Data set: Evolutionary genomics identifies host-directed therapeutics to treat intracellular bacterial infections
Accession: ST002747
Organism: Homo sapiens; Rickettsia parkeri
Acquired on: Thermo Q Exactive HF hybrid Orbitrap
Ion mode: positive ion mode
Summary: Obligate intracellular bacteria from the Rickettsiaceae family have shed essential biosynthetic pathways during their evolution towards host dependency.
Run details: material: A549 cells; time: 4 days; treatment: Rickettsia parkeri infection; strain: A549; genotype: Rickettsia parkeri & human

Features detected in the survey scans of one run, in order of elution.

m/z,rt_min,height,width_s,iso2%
77.2735,9.05,3.0e5,3,-
319.2103,9.05,2.8e5,4,-
214.1051,9.05,2.6e5,8,-
427.7404,9.05,2.5e5,4,-
260.1967,9.06,2.7e6,3,-
741.6575,9.06,2.1e6,4,-
294.1811,9.06,1.3e6,3,-
635.3613,9.06,1.1e6,3,-
868.4090,9.06,5.3e5,2,-
799.4484,9.06,4.4e5,4,-
862.7363,9.06,2.5e5,4,-
322.1872,9.07,5.2e5,3,-
608.2555,9.07,2.4e5,3,-
361.1711,9.07,3.9e5,3,-
416.2285,9.08,4.5e5,3,-
269.1604,9.08,4.0e5,3,-
536.2984,9.08,3.0e5,4,-
525.2769,9.08,2.8e5,5,-
538.1813,9.08,2.7e5,3,-
301.1500,9.08,2.6e5,7,-
259.0857,9.08,2.6e5,3,-
228.0686,9.08,2.4e5,15,-
168.9895,9.09,2.2e6,3,-
249.1078,9.09,1.7e6,2,-
628.8244,9.09,1.2e6,4,-
447.1718,9.09,1.0e6,3,-
150.9789,9.09,5.9e5,5,-
632.1266,9.09,5.5e5,2,-
186.0161,9.09,4.6e5,4,-
459.7922,9.09,3.6e5,3,-
816.2728,9.09,3.5e5,5,-
816.9408,9.09,3.5e5,3,-
719.4240,9.09,3.3e5,3,-
198.1234,9.09,3.1e5,3,-
253.0794,9.09,3.0e5,2,-
585.2946,9.09,2.8e5,4,-
271.0744,9.09,3.4e5,4,-
214.0736,9.09,2.7e5,2,-
503.2731,9.10,2.5e6,3,-
347.0247,9.10,6.5e5,2,-
